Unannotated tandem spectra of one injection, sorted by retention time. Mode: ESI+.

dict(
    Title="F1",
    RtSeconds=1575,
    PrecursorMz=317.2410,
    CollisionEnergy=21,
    peaks=[(102.128,100),(167.834,26),(251.736,30),(270.251,34),(297.099,25),(303.217,25),(309.269,25)]
)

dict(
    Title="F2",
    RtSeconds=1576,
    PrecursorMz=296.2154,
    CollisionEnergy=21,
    peaks=[(75.962,6),(81.023,6),(90.977,14),(98.001,5),(98.897,7),(104.879,7),(125.107,25),(203.085,42),(207.186,52),(288.305,7),(296.215,100)]
)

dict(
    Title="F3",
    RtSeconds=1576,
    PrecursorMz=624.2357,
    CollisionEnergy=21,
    peaks=[(185.822,25),(203.120,25),(221.085,34),(225.044,28),(278.970,24),(285.850,26),(295.103,42),(299.062,30),(325.689,24),(385.861,24),(393.468,33),(452.001,28),(467.290,24),(624.236,100)]
)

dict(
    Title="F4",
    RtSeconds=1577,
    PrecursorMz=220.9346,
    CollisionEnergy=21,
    peaks=[(90.977,100),(95.046,31),(118.931,30),(178.011,30),(220.933,36)]
)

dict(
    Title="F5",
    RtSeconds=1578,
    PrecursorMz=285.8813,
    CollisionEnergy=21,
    peaks=[(50.923,19),(61.049,21),(61.051,19),(69.889,25),(70.918,25),(75.027,20),(161.172,21),(173.960,21),(194.988,19),(202.078,100),(203.083,25),(230.099,22)]
)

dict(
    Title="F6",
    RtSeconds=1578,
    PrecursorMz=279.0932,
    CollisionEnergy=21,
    peaks=[(57.070,23),(69.017,12),(149.023,100),(167.034,23),(202.078,53),(279.093,81)]
)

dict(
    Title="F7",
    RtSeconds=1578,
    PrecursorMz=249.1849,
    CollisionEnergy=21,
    peaks=[(55.011,15),(83.905,15),(93.879,15),(202.078,84),(203.085,20),(249.183,100)]
)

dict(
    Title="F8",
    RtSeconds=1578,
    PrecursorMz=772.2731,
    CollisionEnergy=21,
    peaks=[(202.078,100),(235.218,24),(343.178,26),(574.620,25)]
)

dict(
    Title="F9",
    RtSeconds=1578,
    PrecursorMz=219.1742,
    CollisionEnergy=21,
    peaks=[(83.952,4),(85.013,5),(135.072,4),(136.062,5),(152.146,5),(202.078,31),(203.082,5),(219.174,100)]
)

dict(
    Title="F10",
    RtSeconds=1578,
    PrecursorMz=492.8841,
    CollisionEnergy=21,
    peaks=[(102.128,100),(120.115,13),(158.964,39),(202.078,83),(203.085,16),(252.952,12),(314.707,12),(371.868,15),(492.882,28)]
)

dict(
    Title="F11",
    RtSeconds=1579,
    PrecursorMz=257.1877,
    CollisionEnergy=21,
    peaks=[(82.924,6),(90.038,7),(182.014,7),(202.077,36),(203.085,8),(257.188,100)]
)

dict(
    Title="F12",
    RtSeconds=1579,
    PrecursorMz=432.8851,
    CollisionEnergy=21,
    peaks=[(65.937,20),(98.984,45),(118.141,20),(125.966,20),(187.167,21),(202.078,100),(233.992,20),(267.246,19)]
)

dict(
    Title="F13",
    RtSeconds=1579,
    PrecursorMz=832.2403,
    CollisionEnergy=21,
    peaks=[(146.866,6),(202.078,28),(221.084,14),(239.096,10),(281.051,6),(299.062,16),(355.070,56),(359.030,9),(415.036,9),(429.090,8),(832.241,100)]
)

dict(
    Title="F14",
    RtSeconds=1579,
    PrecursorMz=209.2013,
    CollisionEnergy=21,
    peaks=[(89.991,1),(95.126,1),(149.023,2),(202.078,8),(203.085,1),(209.201,100)]
)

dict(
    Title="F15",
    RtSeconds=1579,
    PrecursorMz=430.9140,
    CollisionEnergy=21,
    peaks=[(72.921,19),(83.039,20),(98.984,56),(158.964,100),(202.078,88),(279.875,21),(304.073,24),(317.034,21),(320.920,27),(327.367,18),(328.701,20),(383.160,19)]
)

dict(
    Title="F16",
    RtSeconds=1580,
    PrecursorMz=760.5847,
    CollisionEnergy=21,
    peaks=[(149.045,45),(184.073,45),(202.078,100),(225.043,46),(281.051,49),(299.062,86),(300.064,35),(301.062,33),(355.070,51),(359.029,45),(361.026,32),(431.086,32),(505.106,41),(760.582,54)]
)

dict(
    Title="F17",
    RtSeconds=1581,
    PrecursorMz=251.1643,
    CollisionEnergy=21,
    peaks=[(98.984,24),(223.075,19),(242.857,12),(251.164,100)]
)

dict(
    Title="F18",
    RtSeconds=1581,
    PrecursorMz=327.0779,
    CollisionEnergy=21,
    peaks=[(104.035,28),(184.969,21),(204.027,23),(252.951,27),(284.019,22),(327.078,100)]
)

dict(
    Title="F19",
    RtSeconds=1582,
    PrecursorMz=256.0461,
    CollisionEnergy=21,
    peaks=[(50.045,5),(63.054,5),(125.107,7),(171.180,5),(186.187,5),(186.948,5),(194.009,48),(256.046,100)]
)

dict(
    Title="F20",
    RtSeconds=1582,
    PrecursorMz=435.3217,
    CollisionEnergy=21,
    peaks=[(231.110,82),(255.072,100),(280.013,94),(297.206,78),(371.104,82)]
)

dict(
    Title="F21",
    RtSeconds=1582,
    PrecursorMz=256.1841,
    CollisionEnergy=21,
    peaks=[(132.970,1),(194.009,11),(203.086,6),(256.184,100)]
)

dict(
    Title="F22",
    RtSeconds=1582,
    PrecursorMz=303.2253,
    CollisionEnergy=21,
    peaks=[(79.919,20),(102.128,100),(167.965,26),(226.832,21)]
)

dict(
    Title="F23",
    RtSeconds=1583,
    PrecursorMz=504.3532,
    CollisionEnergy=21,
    peaks=[(96.010,28),(102.128,100),(171.970,31),(253.840,26),(272.224,28),(306.013,27)]
)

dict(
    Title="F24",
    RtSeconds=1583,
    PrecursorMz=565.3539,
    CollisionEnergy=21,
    peaks=[(127.911,38),(287.163,38),(565.352,100)]
)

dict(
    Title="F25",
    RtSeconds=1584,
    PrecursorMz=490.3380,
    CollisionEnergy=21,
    peaks=[(61.996,98),(87.109,79),(316.864,86),(349.719,100)]
)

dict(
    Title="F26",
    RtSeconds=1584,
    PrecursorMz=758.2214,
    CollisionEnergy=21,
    peaks=[(149.045,10),(184.073,6),(221.084,9),(225.043,4),(239.094,4),(281.051,19),(299.061,30),(341.019,8),(355.070,12),(359.028,16),(415.037,11),(429.088,16),(503.108,12),(758.221,100)]
)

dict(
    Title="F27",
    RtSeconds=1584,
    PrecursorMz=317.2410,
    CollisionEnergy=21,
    peaks=[(102.127,100),(137.991,19),(139.966,23),(155.802,22),(167.934,22),(242.244,29),(257.995,23),(268.246,21)]
)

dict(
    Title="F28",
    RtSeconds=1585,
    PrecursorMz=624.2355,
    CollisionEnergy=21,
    peaks=[(88.031,20),(152.056,20),(167.206,20),(169.172,21),(203.085,100),(221.085,28),(239.094,27),(295.103,21),(337.102,20),(489.181,22),(624.236,56)]
)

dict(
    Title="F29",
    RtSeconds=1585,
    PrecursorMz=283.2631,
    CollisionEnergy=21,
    peaks=[(54.073,35),(97.859,29),(110.084,32),(133.086,44),(142.035,31),(258.756,29),(283.263,100)]
)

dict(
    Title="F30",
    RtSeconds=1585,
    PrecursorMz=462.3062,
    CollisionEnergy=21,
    peaks=[(60.081,100),(160.157,45),(226.779,45),(258.198,44),(322.940,49)]
)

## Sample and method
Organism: Homo sapiens; human cytomegalovirus
Mass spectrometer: Thermo Orbitrap Exploris 240
Run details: strain: primary human foreskin fibroblasts (HFF); method: positive mode, reversed phase C18; dose: 100 ug/mL; material: cultured primary fibroblast cells; treatment: HCMV infection with phosphonoacetic acid; time: 72 hours post infection
Dataset: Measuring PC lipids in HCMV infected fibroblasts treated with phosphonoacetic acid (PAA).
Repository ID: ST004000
